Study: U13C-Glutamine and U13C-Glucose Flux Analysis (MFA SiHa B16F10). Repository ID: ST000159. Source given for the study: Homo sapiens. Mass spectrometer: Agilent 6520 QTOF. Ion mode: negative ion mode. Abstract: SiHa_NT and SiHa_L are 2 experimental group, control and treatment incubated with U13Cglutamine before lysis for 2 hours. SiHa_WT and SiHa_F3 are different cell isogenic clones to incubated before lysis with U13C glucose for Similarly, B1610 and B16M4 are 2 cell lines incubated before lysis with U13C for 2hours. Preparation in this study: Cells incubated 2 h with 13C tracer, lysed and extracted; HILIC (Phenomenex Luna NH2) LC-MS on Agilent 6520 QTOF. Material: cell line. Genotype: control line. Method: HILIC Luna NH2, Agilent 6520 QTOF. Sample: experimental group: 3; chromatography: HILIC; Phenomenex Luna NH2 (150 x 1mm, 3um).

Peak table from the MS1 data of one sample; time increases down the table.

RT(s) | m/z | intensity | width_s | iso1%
823 | 177.034 | 2.8e3 | 40 | -
823 | 251.063 | 1.8e3 | 40 | -
823 | 568.954 | 1.1e3 | 27 | -
824 | 230.927 | 2.9e3 | 92 | -
824 | 357.026 | 2.5e3 | 45 | -
824 | 462.990 | 1.9e3 | 50 | -
824 | 261.127 | 1.2e3 | 27 | -
824 | 124.008 | 1.1e3 | 34 | -
825 | 233.046 | 2.1e3 | 9 | -
825 | 285.046 | 1.7e3 | 17 | -
825 | 275.107 | 1.4e3 | 44 | -
825 | 267.094 | 1.3e3 | 47 | -
826 | 277.093 | 1.9e3 | 22 | -
826 | 271.096 | 1.6e3 | 10 | -
826 | 755.047 | 1.3e3 | 22 | -
826 | 391.285 | 1.2e3 | 29 | -
826 | 277.007 | 1.1e3 | 9 | -
827 | 502.983 | 1.6e3 | 23 | -
827 | 285.095 | 1.5e3 | 19 | -
827 | 198.912 | 1.2e3 | 32 | -
827 | 733.064 | 1.1e3 | 22 | -
827 | 263.005 | 1.1e3 | 32 | -
827 | 473.288 | 1.1e3 | 36 | -
828 | 270.935 | 2.7e3 | 36 | -
828 | 750.030 | 1.9e3 | 21 | -
828 | 440.860 | 1.8e3 | 32 | -
828 | 746.056 | 1.8e3 | 24 | 36
828 | 506.832 | 1.3e3 | 32 | -
828 | 550.085 | 1.2e3 | 26 | -
829 | 289.068 | 1.4e3 | 28 | -
829 | 227.202 | 1.1e3 | 56 | -
830 | 706.056 | 3.1e3 | 14 | -
830 | 247.047 | 2.1e3 | 13 | -
830 | 584.018 | 1.9e3 | 20 | -
830 | 291.096 | 1.8e3 | 32 | -
830 | 644.037 | 1.4e3 | 17 | -
830 | 751.062 | 1.3e3 | 21 | 33
831 | 724.075 | 2.8e3 | 22 | 36
831 | 711.082 | 1.7e3 | 22 | 29
831 | 134.047 | 1.4e3 | 19 | -
831 | 983.001 | 1.4e3 | 73 | -
831 | 605.998 | 1.2e3 | 28 | -
832 | 689.099 | 2.5e3 | 17 | -
832 | 729.084 | 1.7e3 | 19 | -
832 | 564.038 | 1.3e3 | 20 | 49
833 | 167.080 | 3.0e3 | 55 | -
833 | 728.047 | 2.2e3 | 23 | -
833 | 202.054 | 1.5e3 | 74 | -
833 | 568.053 | 1.1e3 | 20 | -
834 | 146.042 | 2.2e3 | 8 | -
835 | 304.167 | 1.1e3 | 31 | -
836 | 162.960 | 2.4e3 | 53 | -
836 | 208.070 | 1.3e3 | 24 | -
836 | 232.063 | 1.2e3 | 21 | -
836 | 336.903 | 1.1e3 | 15 | -
837 | 246.901 | 1.2e3 | 33 | -
837 | 274.054 | 1.1e3 | 15 | -
838 | 150.934 | 1.2e3 | 46 | -
839 | 255.023 | 1.3e3 | 30 | -
840 | 164.966 | 2.9e3 | 46 | -
840 | 174.059 | 2.0e3 | 129 | -
841 | 146.038 | 1.4e3 | 11 | -
843 | 397.022 | 1.4e3 | 7 | -
844 | 441.137 | 1.2e3 | 14 | -
845 | 98.952 | 3.3e3 | 127 | -
846 | 253.021 | 1.8e3 | 35 | -
846 | 275.103 | 1.4e3 | 13 | -
846 | 257.046 | 1.3e3 | 37 | -
846 | 249.035 | 1.1e3 | 27 | -
847 | 256.914 | 1.1e3 | 22 | -
850 | 124.964 | 2.2e3 | 73 | -
851 | 255.026 | 1.5e3 | 12 | -
853 | 233.047 | 2.3e3 | 78 | -
853 | 336.903 | 1.1e3 | 8 | -
854 | 193.056 | 1.2e3 | 18 | -
855 | 263.064 | 1.2e3 | 7 | -
856 | 216.921 | 1.9e3 | 49 | -
856 | 271.099 | 1.6e3 | 39 | -
857 | 204.913 | 1.8e3 | 48 | -
858 | 253.025 | 1.6e3 | 19 | -
858 | 289.064 | 1.6e3 | 28 | -
859 | 234.924 | 1.4e3 | 13 | -
859 | 310.899 | 1.1e3 | 16 | -
860 | 441.133 | 1.4e3 | 36 | -
861 | 247.050 | 2.3e3 | 15 | -
862 | 258.921 | 1.4e3 | 39 | -
863 | 235.181 | 1.1e3 | 73 | -
864 | 254.958 | 2.4e3 | 15 | 17
867 | 255.026 | 1.1e3 | 10 | -
869 | 198.911 | 1.2e3 | 15 | -
870 | 203.066 | 2.2e3 | 17 | -
870 | 185.056 | 1.5e3 | 12 | -
871 | 177.035 | 2.1e3 | 11 | -
871 | 225.050 | 2.0e3 | 21 | -
871 | 164.970 | 1.3e3 | 7 | -
871 | 432.263 | 1.1e3 | 88 | -
872 | 178.976 | 1.3e3 | 11 | -
872 | 152.932 | 1.2e3 | 88 | -
872 | 200.901 | 1.2e3 | 21 | -
873 | 123.998 | 1.6e3 | 22 | -
